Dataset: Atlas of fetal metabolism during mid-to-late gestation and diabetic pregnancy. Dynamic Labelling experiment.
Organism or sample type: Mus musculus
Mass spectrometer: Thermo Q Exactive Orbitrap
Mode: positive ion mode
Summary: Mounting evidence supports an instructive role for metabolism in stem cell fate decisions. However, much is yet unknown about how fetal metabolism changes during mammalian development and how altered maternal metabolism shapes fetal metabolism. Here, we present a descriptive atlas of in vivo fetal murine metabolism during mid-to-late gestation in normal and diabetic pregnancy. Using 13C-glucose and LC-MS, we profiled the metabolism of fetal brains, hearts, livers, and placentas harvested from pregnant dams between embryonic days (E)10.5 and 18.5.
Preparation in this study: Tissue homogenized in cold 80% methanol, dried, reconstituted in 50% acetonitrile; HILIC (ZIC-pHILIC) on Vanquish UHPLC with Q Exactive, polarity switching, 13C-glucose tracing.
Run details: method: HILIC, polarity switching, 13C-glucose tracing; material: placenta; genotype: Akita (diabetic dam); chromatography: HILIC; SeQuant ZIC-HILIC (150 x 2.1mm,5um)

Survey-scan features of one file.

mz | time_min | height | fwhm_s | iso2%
711.1897 | 9.50 | 1.3e4 | 24 | -
621.0655 | 9.50 | 1.3e4 | 17 | -
242.9065 | 9.50 | 1.3e4 | 62 | -
85.0288 | 9.50 | 1.3e4 | 28 | -
621.8172 | 9.50 | 1.2e4 | 17 | -
705.1819 | 9.50 | 1.2e4 | 21 | -
900.2952 | 9.50 | 9.5e3 | 14 | -
342.1380 | 9.50 | 9.3e3 | 24 | -
809.1645 | 9.50 | 8.0e3 | 21 | -
244.9318 | 9.50 | 6.2e3 | 49 | -
679.2065 | 9.50 | 6.1e3 | 17 | -
304.8986 | 9.50 | 6.1e3 | 32 | -
246.9209 | 9.50 | 5.8e3 | 49 | -
666.2423 | 9.50 | 5.0e3 | 17 | -
266.9137 | 9.50 | 4.4e3 | 21 | -
280.0955 | 9.50 | 4.1e3 | 49 | -
709.7886 | 9.56 | 7.3e4 | 17 | -
710.2179 | 9.56 | 7.2e4 | 17 | -
193.0942 | 9.56 | 6.8e4 | 28 | -
621.3163 | 9.56 | 4.4e4 | 17 | -
744.0794 | 9.56 | 4.4e4 | 14 | -
304.1602 | 9.56 | 4.3e4 | 14 | -
710.3609 | 9.56 | 4.2e4 | 17 | -
621.5669 | 9.56 | 3.9e4 | 17 | -
276.1544 | 9.56 | 3.9e4 | 28 | -
621.1911 | 9.56 | 3.7e4 | 17 | -
993.7043 | 9.56 | 3.4e4 | 17 | -
709.6453 | 9.56 | 2.9e4 | 21 | -
993.3030 | 9.56 | 2.8e4 | 17 | -
710.5047 | 9.56 | 2.4e4 | 17 | -
993.9049 | 9.56 | 2.2e4 | 17 | -
405.1978 | 9.56 | 2.2e4 | 258 | -
146.1172 | 9.56 | 1.9e4 | 35 | -
234.9169 | 9.56 | 1.7e4 | 35 | -
892.2865 | 9.56 | 1.7e4 | 28 | -
994.1034 | 9.56 | 1.1e4 | 17 | -
274.9092 | 9.56 | 1.0e4 | 24 | -
566.0480 | 9.56 | 8.4e3 | 25 | -
234.0641 | 9.56 | 6.1e3 | 56 | -
236.0805 | 9.56 | 5.7e3 | 32 | -
221.1486 | 9.68 | 4.8e4 | 17 | -
140.9943 | 9.68 | 3.4e4 | 17 | -
208.9817 | 9.68 | 2.9e4 | 17 | -
230.9634 | 9.68 | 2.2e4 | 17 | -
161.1280 | 9.68 | 1.6e4 | 24 | -
190.0098 | 9.68 | 9.4e3 | 14 | -
186.9997 | 9.74 | 5.8e4 | 21 | -
260.1959 | 9.74 | 5.6e4 | 20 | -
238.0373 | 9.74 | 2.8e4 | 11 | -
327.0782 | 9.74 | 2.1e4 | 14 | -
148.0600 | 9.74 | 1.5e4 | 45 | -
212.0903 | 9.79 | 8.3e4 | 44 | -
444.0298 | 9.79 | 6.6e4 | 17 | -
262.0497 | 9.79 | 3.9e4 | 17 | -
194.1171 | 9.79 | 3.3e4 | 133 | -
590.0874 | 9.79 | 3.2e4 | 17 | -
338.3402 | 9.79 | 2.9e4 | 233 | -
777.0685 | 9.79 | 2.4e4 | 13 | -
315.0783 | 9.79 | 2.4e4 | 17 | -
348.0690 | 9.79 | 1.6e4 | 17 | -
179.0480 | 9.79 | 1.5e4 | 13 | -
423.1814 | 9.79 | 1.3e4 | 13 | -
906.5750 | 9.79 | 1.1e4 | 38 | -
906.6646 | 9.79 | 1.1e4 | 27 | -
147.0800 | 9.79 | 1.0e4 | 167 | -
667.0795 | 9.79 | 9.7e3 | 13 | -
185.1280 | 9.79 | 9.3e3 | 13 | -
701.0841 | 9.79 | 7.3e3 | 17 | -
115.0502 | 9.79 | 6.8e3 | 107 | -
153.1018 | 9.79 | 6.5e3 | 90 | -
113.1184 | 9.79 | 5.7e3 | 96 | -
225.1839 | 9.79 | 4.9e3 | 41 | -
157.1219 | 9.79 | 4.9e3 | 27 | -
193.1581 | 9.79 | 4.2e3 | 232 | -
755.0874 | 9.85 | 7.6e4 | 13 | -
733.1058 | 9.85 | 6.8e4 | 13 | -
484.1149 | 9.85 | 6.7e4 | 13 | -
657.1205 | 9.85 | 6.6e4 | 17 | -
711.1239 | 9.85 | 6.4e4 | 13 | -
130.0496 | 9.85 | 6.0e4 | 17 | -
135.1013 | 9.85 | 5.4e4 | 873 | -
277.1019 | 9.85 | 4.6e4 | 13 | -
213.0937 | 9.85 | 4.4e4 | 17 | -
159.1124 | 9.85 | 4.4e4 | 24 | -
190.0494 | 9.85 | 4.4e4 | 955 | -
259.0916 | 9.85 | 3.6e4 | 13 | -
651.1130 | 9.85 | 3.3e4 | 13 | -
190.1069 | 9.85 | 3.2e4 | 211 | -
279.0922 | 9.85 | 3.1e4 | 631 | -
313.0628 | 9.85 | 3.0e4 | 13 | -
142.0859 | 9.85 | 3.0e4 | 27 | -
679.1020 | 9.85 | 2.8e4 | 17 | -
853.0549 | 9.85 | 2.8e4 | 13 | -
134.0445 | 9.85 | 2.7e4 | 13 | -
275.5662 | 9.85 | 2.5e4 | 13 | -
484.2746 | 9.85 | 2.3e4 | 13 | -
168.0684 | 9.85 | 2.1e4 | 27 | -
875.0359 | 9.85 | 2.0e4 | 13 | -
122.0810 | 9.85 | 1.8e4 | 379 | -
154.0858 | 9.85 | 1.7e4 | 20 | -
170.1170 | 9.85 | 1.5e4 | 922 | -
277.1981 | 9.85 | 1.5e4 | 736 | -
799.0506 | 9.85 | 1.1e4 | 13 | -
831.1106 | 9.85 | 1.0e4 | 38 | -
870.3044 | 9.85 | 1.0e4 | 31 | -
222.1119 | 9.85 | 9.6e3 | 950 | -
228.2314 | 9.85 | 9.3e3 | 20 | -
213.1591 | 9.85 | 7.8e3 | 73 | -
240.1699 | 9.85 | 7.6e3 | 52 | -
830.9428 | 9.85 | 7.4e3 | 55 | -
206.0889 | 9.85 | 7.2e3 | 99 | -
856.5321 | 9.85 | 7.2e3 | 38 | -
906.3938 | 9.85 | 7.1e3 | 31 | -
242.1572 | 9.85 | 7.0e3 | 30 | -
220.1322 | 9.85 | 6.5e3 | 483 | -
124.0755 | 9.85 | 5.9e3 | 300 | -
158.0962 | 9.85 | 5.7e3 | 23 | -
140.1066 | 9.85 | 5.7e3 | 194 | -
420.3171 | 9.85 | 5.6e3 | 103 | -
169.1331 | 9.85 | 5.3e3 | 191 | -
225.1226 | 9.85 | 5.3e3 | 123 | -
388.2525 | 9.85 | 5.2e3 | 75 | -
180.1014 | 9.85 | 5.1e3 | 17 | -
234.1328 | 9.85 | 4.9e3 | 277 | -
175.0895 | 9.85 | 4.7e3 | 216 | -
262.8869 | 9.90 | 5.4e4 | 20 | -
556.1357 | 9.90 | 5.1e4 | 13 | -
212.1051 | 9.90 | 3.9e4 | 27 | -
284.8687 | 9.90 | 3.5e4 | 20 | -
400.1440 | 9.90 | 3.5e4 | 17 | -
846.3052 | 9.90 | 3.4e4 | 23 | -
263.0864 | 9.90 | 3.3e4 | 13 | -
829.2790 | 9.90 | 2.7e4 | 20 | 32
293.0969 | 9.90 | 1.9e4 | 13 | -
183.9647 | 9.90 | 1.5e4 | 16 | -
831.0258 | 9.90 | 1.5e4 | 20 | -
906.4831 | 9.90 | 9.2e3 | 27 | -
220.9149 | 9.90 | 8.0e3 | 16 | -
228.1225 | 9.90 | 6.7e3 | 38 | -
226.1066 | 9.90 | 6.0e3 | 93 | -
188.1278 | 9.90 | 5.1e3 | 97 | -
204.9125 | 9.96 | 2.8e4 | 27 | -
851.2605 | 9.96 | 2.7e4 | 23 | -
245.0759 | 9.96 | 2.5e4 | 13 | -
180.8940 | 9.96 | 2.0e4 | 24 | -
354.0248 | 9.96 | 1.4e4 | 20 | -
306.8505 | 9.96 | 1.3e4 | 16 | -
664.1349 | 9.96 | 9.8e3 | 13 | -
166.9158 | 9.96 | 6.8e3 | 16 | -
270.8836 | 9.96 | 6.3e3 | 24 | -
220.8862 | 9.96 | 5.8e3 | 20 | -
195.1374 | 9.96 | 4.8e3 | 211 | -
130.0860 | 10.01 | 3.2e4 | 31 | -
120.9660 | 10.01 | 3.5e3 | 31 | -
142.9477 | 10.07 | 3.6e4 | 169 | -
130.1224 | 10.07 | 7.7e3 | 48 | -
180.9034 | 10.07 | 7.4e3 | 132 | -
185.9898 | 10.07 | 6.3e3 | 92 | -
266.8960 | 10.07 | 5.7e3 | 41 | -
346.8795 | 10.07 | 4.2e3 | 159 | -
202.8852 | 10.07 | 3.9e3 | 162 | -
250.0924 | 10.07 | 3.7e3 | 55 | -
262.9058 | 10.07 | 3.6e3 | 21 | -
164.9296 | 10.13 | 5.8e4 | 155 | -
186.9114 | 10.13 | 2.5e4 | 169 | -
227.1146 | 10.13 | 1.4e4 | 21 | -
226.9035 | 10.13 | 1.3e4 | 38 | -
124.9373 | 10.13 | 7.2e3 | 48 | -
207.9715 | 10.13 | 5.4e3 | 45 | -
354.0341 | 10.13 | 5.3e3 | 41 | -
338.0290 | 10.19 | 1.7e4 | 14 | -
775.2093 | 10.19 | 6.1e3 | 14 | -
264.8882 | 10.19 | 4.5e3 | 165 | -
424.8563 | 10.19 | 3.6e3 | 21 | -
242.9064 | 10.25 | 1.1e4 | 172 | -
236.0807 | 10.25 | 3.9e3 | 38 | -
628.0638 | 10.31 | 9.2e4 | 17 | -
650.0456 | 10.31 | 5.6e4 | 17 | -
193.0942 | 10.31 | 5.6e4 | 72 | -
609.0917 | 10.31 | 3.6e4 | 17 | -
309.1643 | 10.31 | 3.5e4 | 35 | -
612.1021 | 10.31 | 3.4e4 | 17 | -
466.0117 | 10.31 | 3.1e4 | 17 | -
672.0270 | 10.31 | 2.8e4 | 17 | -
152.0562 | 10.31 | 1.9e4 | 17 | -
627.1982 | 10.31 | 1.5e4 | 14 | -
445.1631 | 10.31 | 1.3e4 | 21 | -
631.0736 | 10.31 | 1.2e4 | 14 | -
694.0090 | 10.31 | 9.6e3 | 14 | -
653.0549 | 10.31 | 7.8e3 | 14 | -
234.0640 | 10.31 | 4.7e3 | 21 | -
124.0868 | 10.31 | 4.5e3 | 20 | -
212.1110 | 10.31 | 4.2e3 | 38 | -
81.0451 | 10.31 | 3.8e3 | 159 | -
93.0701 | 10.31 | 3.6e3 | 175 | -
199.0958 | 10.31 | 3.5e3 | 31 | -
112.1188 | 10.31 | 3.2e3 | 149 | -
344.2263 | 10.31 | 3.0e3 | 24 | -
121.0282 | 10.31 | 2.8e3 | 34 | -
126.0660 | 10.31 | 2.7e3 | 24 | -
484.9737 | 10.36 | 4.7e4 | 17 | -
188.1151 | 10.36 | 4.3e4 | 14 | -
375.2223 | 10.36 | 3.7e4 | 14 | -
102.1279 | 10.36 | 2.9e4 | 31 | -
209.0681 | 10.36 | 1.6e4 | 61 | -
506.9560 | 10.36 | 1.5e4 | 14 | -
528.9379 | 10.36 | 1.1e4 | 14 | -
502.0002 | 10.36 | 1.0e4 | 14 | -
487.9938 | 10.36 | 7.0e3 | 14 | -
160.9665 | 10.36 | 3.7e3 | 31 | -
191.1636 | 10.36 | 3.3e3 | 24 | -
161.1361 | 10.42 | 6.4e3 | 31 | -
246.9209 | 10.42 | 5.1e3 | 169 | -
218.1492 | 10.42 | 3.9e3 | 31 | -
151.0862 | 10.42 | 3.2e3 | 69 | -
136.1117 | 10.42 | 3.0e3 | 86 | -
191.1134 | 10.48 | 1.6e4 | 24 | -
125.0820 | 10.48 | 3.3e3 | 125 | -
130.0649 | 10.48 | 3.1e3 | 92 | -
252.1432 | 10.48 | 2.8e3 | 81 | -
171.1200 | 10.48 | 2.6e3 | 69 | -
170.0807 | 10.48 | 2.4e3 | 14 | -
173.1029 | 10.54 | 3.8e3 | 20 | -
258.9791 | 10.59 | 3.8e4 | 14 | -
280.9607 | 10.59 | 1.9e4 | 14 | -
154.9687 | 10.59 | 1.4e4 | 14 | -
306.0741 | 10.59 | 9.0e3 | 14 | -
252.9709 | 10.59 | 8.5e3 | 14 | -
274.9527 | 10.59 | 5.8e3 | 14 | -
262.1233 | 10.59 | 3.6e3 | 34 | -
404.2484 | 10.59 | 3.4e3 | 17 | -
139.0862 | 10.59 | 3.0e3 | 54 | -
205.1290 | 10.65 | 7.8e4 | 13 | -
205.1541 | 10.65 | 2.6e4 | 20 | -
147.1123 | 10.65 | 1.5e4 | 23 | -
129.1020 | 10.65 | 5.9e3 | 27 | -
113.0961 | 10.65 | 3.7e3 | 65 | -
141.1018 | 10.65 | 3.2e3 | 37 | -
98.0714 | 10.65 | 2.5e3 | 20 | -
121.0646 | 10.71 | 4.9e3 | 62 | -
127.0387 | 10.76 | 6.2e3 | 23 | -
362.9835 | 10.82 | 6.1e4 | 13 | -
326.0014 | 10.82 | 6.0e4 | 13 | -
341.0019 | 10.82 | 3.9e4 | 17 | -
384.9653 | 10.82 | 3.8e4 | 17 | -
329.0115 | 10.82 | 2.6e4 | 13 | -
406.9472 | 10.82 | 2.4e4 | 20 | -
365.9936 | 10.82 | 1.4e4 | 13 | -
387.9754 | 10.82 | 8.7e3 | 17 | -
440.9606 | 10.82 | 7.9e3 | 17 | -
344.0117 | 10.82 | 7.2e3 | 17 | -
428.9290 | 10.82 | 7.0e3 | 13 | -
148.0600 | 10.82 | 6.2e3 | 17 | -
409.9576 | 10.82 | 6.1e3 | 13 | -
369.0037 | 10.82 | 6.1e3 | 13 | -
484.9240 | 10.82 | 5.8e3 | 13 | -
906.3000 | 10.82 | 5.7e3 | 44 | -
366.9550 | 10.82 | 5.7e3 | 13 | -
421.1714 | 10.82 | 4.7e3 | 172 | -
152.1066 | 10.82 | 3.5e3 | 41 | -
332.1839 | 10.82 | 3.5e3 | 62 | -
327.0767 | 10.82 | 2.6e3 | 27 | -
99.0806 | 10.82 | 2.5e3 | 37 | -
186.1596 | 10.87 | 8.2e3 | 27 | -
250.9991 | 10.87 | 3.2e3 | 78 | -
371.0221 | 10.87 | 3.2e3 | 61 | -
253.1788 | 10.87 | 3.0e3 | 55 | -
112.1082 | 10.93 | 1.5e4 | 184 | -
99.0442 | 10.93 | 4.3e3 | 179 | -
126.0660 | 10.93 | 3.7e3 | 57 | -
266.9655 | 10.93 | 3.4e3 | 31 | -
133.0856 | 10.93 | 3.1e3 | 89 | -
198.1231 | 10.93 | 2.4e3 | 37 | -
161.1280 | 10.98 | 1.1e4 | 37 | -
250.8909 | 10.98 | 8.4e3 | 137 | -
906.3918 | 10.98 | 5.0e3 | 94 | -
446.8415 | 10.98 | 3.4e3 | 37 | -
212.1638 | 10.98 | 3.0e3 | 37 | -
206.0663 | 10.98 | 2.4e3 | 34 | -
204.1469 | 11.04 | 1.3e4 | 17 | -
158.1284 | 11.04 | 1.1e4 | 21 | -
87.0444 | 11.04 | 3.2e3 | 89 | -
204.9220 | 11.04 | 3.0e3 | 24 | -
144.9271 | 11.10 | 5.4e4 | 175 | -
168.9456 | 11.10 | 2.2e4 | 172 | -
290.8829 | 11.10 | 6.6e3 | 131 | -
424.8563 | 11.10 | 3.9e3 | 74 | -
184.9194 | 11.10 | 3.5e3 | 165 | -
356.8542 | 11.10 | 3.4e3 | 41 | -
317.9956 | 11.10 | 3.4e3 | 21 | -
165.0905 | 11.10 | 3.3e3 | 54 | -
213.1841 | 11.10 | 3.1e3 | 165 | -
197.1166 | 11.10 | 2.7e3 | 37 | -
274.9092 | 11.16 | 2.3e4 | 131 | -
464.0793 | 11.16 | 2.2e4 | 14 | -
101.0792 | 11.16 | 3.7e3 | 102 | -
301.1680 | 11.16 | 2.8e3 | 24 | -
265.9172 | 11.16 | 2.7e3 | 44 | -
234.9169 | 11.21 | 3.6e4 | 134 | -
122.0267 | 11.21 | 8.4e3 | 30 | -
366.8724 | 11.21 | 6.8e3 | 124 | -
444.2682 | 11.21 | 5.2e3 | 24 | -
243.9355 | 11.21 | 3.9e3 | 159 | -
306.9058 | 11.21 | 2.6e3 | 24 | -
301.1510 | 11.27 | 2.0e4 | 20 | -
140.0369 | 11.27 | 6.5e3 | 30 | -
115.1229 | 11.27 | 5.2e3 | 122 | -
163.1072 | 11.27 | 4.8e3 | 23 | -
212.1110 | 11.27 | 4.0e3 | 54 | -
140.1179 | 11.27 | 3.1e3 | 27 | -
110.1046 | 11.27 | 2.9e3 | 71 | -
116.1069 | 11.33 | 3.4e4 | 27 | -
279.6850 | 11.33 | 1.5e4 | 24 | -
213.1198 | 11.33 | 9.2e3 | 17 | -
393.2842 | 11.33 | 2.9e3 | 77 | -
115.0865 | 11.38 | 7.3e4 | 27 | -
523.9957 | 11.38 | 3.2e4 | 14 | -
155.0785 | 11.38 | 1.1e4 | 20 | -
177.0604 | 11.38 | 7.4e3 | 24 | -
545.9776 | 11.38 | 7.3e3 | 14 | -
184.8884 | 11.38 | 5.3e3 | 91 | -
129.9566 | 11.38 | 3.9e3 | 165 | -
224.8805 | 11.38 | 3.3e3 | 34 | -
132.0765 | 11.44 | 3.3e4 | 23 | -
779.7889 | 11.44 | 8.2e3 | 50 | -
70.0656 | 11.44 | 7.2e3 | 30 | -
715.0568 | 11.44 | 5.6e3 | 43 | -
537.6583 | 11.44 | 3.6e3 | 20 | -
212.1638 | 11.44 | 3.1e3 | 47 | -
341.0019 | 11.49 | 2.0e4 | 14 | -
239.1129 | 11.49 | 1.1e4 | 20 | -
145.1332 | 11.49 | 7.3e3 | 24 | -
779.4230 | 11.49 | 4.8e3 | 47 | -
280.0955 | 11.55 | 4.4e3 | 214 | -
714.7235 | 11.61 | 1.7e4 | 40 | -
350.2269 | 11.61 | 1.4e4 | 23 | -
714.8914 | 11.61 | 1.2e4 | 43 | -
779.8798 | 11.61 | 4.4e3 | 30 | -
364.8642 | 11.61 | 4.3e3 | 118 | -
356.2469 | 11.61 | 3.8e3 | 17 | -
241.2152 | 11.61 | 2.6e3 | 20 | -
244.9317 | 11.66 | 1.3e4 | 175 | -
714.9741 | 11.66 | 8.5e3 | 37 | -
659.8994 | 11.66 | 7.3e3 | 30 | -
659.8229 | 11.66 | 6.8e3 | 27 | -
857.5664 | 11.66 | 6.1e3 | 23 | -
857.3677 | 11.66 | 5.9e3 | 33 | -
146.9251 | 11.66 | 4.5e3 | 165 | -
160.9009 | 11.66 | 4.1e3 | 165 | -
215.0760 | 11.66 | 4.1e3 | 169 | -
113.1185 | 11.66 | 3.3e3 | 111 | -
199.0958 | 11.66 | 2.8e3 | 70 | -
175.1436 | 11.72 | 1.8e4 | 20 | -
659.6671 | 11.72 | 5.1e3 | 50 | -
659.5917 | 11.72 | 4.6e3 | 40 | -
332.8672 | 11.72 | 3.9e3 | 47 | -
952.5169 | 11.72 | 3.5e3 | 26 | -
177.1270 | 11.72 | 2.5e3 | 40 | -
130.0860 | 11.77 | 7.4e4 | 20 | -
714.6409 | 11.77 | 1.7e4 | 30 | -
190.1565 | 11.77 | 1.4e4 | 16 | -
779.6058 | 11.77 | 1.0e4 | 40 | -
233.1488 | 11.77 | 6.0e3 | 13 | -
779.6986 | 11.77 | 5.8e3 | 53 | -
714.3889 | 11.77 | 5.7e3 | 33 | -
116.0980 | 11.77 | 5.1e3 | 17 | -
317.9955 | 11.77 | 3.4e3 | 77 | -
383.8746 | 11.77 | 3.3e3 | 97 | -
314.1779 | 11.77 | 3.3e3 | 60 | -
274.9929 | 11.77 | 3.1e3 | 80 | -
154.1222 | 11.77 | 3.0e3 | 60 | -
280.9824 | 11.77 | 2.8e3 | 83 | -
182.1172 | 11.77 | 2.3e3 | 26 | -
88.1124 | 11.83 | 2.7e4 | 26 | -
144.1379 | 11.83 | 1.4e4 | 30 | -
714.4735 | 11.83 | 1.1e4 | 43 | -
659.7457 | 11.83 | 6.7e3 | 43 | -
779.3311 | 11.83 | 4.7e3 | 33 | -
309.1643 | 11.83 | 2.7e3 | 40 | -
354.2087 | 11.83 | 2.7e3 | 36 | -
256.0579 | 11.83 | 2.5e3 | 84 | -
714.5568 | 11.88 | 1.5e4 | 36 | -
322.9089 | 11.88 | 9.5e3 | 131 | -
779.5156 | 11.88 | 9.5e3 | 30 | -
303.9019 | 11.88 | 4.6e3 | 162 | -
240.9175 | 11.88 | 4.4e3 | 114 | -
292.8749 | 11.88 | 4.0e3 | 43 | -
212.0772 | 11.88 | 4.0e3 | 67 | -
857.1635 | 11.88 | 3.9e3 | 30 | -
401.2457 | 11.88 | 3.4e3 | 153 | -
395.9177 | 11.88 | 2.5e3 | 47 | -
140.9586 | 11.93 | 7.5e3 | 127 | -
326.8798 | 11.93 | 5.5e3 | 165 | -
73.0846 | 11.93 | 3.9e3 | 204 | -
446.8414 | 11.93 | 3.1e3 | 57 | -
137.0706 | 11.99 | 3.1e3 | 159 | -
381.8785 | 12.05 | 3.0e3 | 107 | -
120.0807 | 12.10 | 2.4e3 | 23 | -
72.0813 | 12.16 | 5.9e4 | 175 | -
487.2112 | 12.16 | 3.9e4 | 24 | -
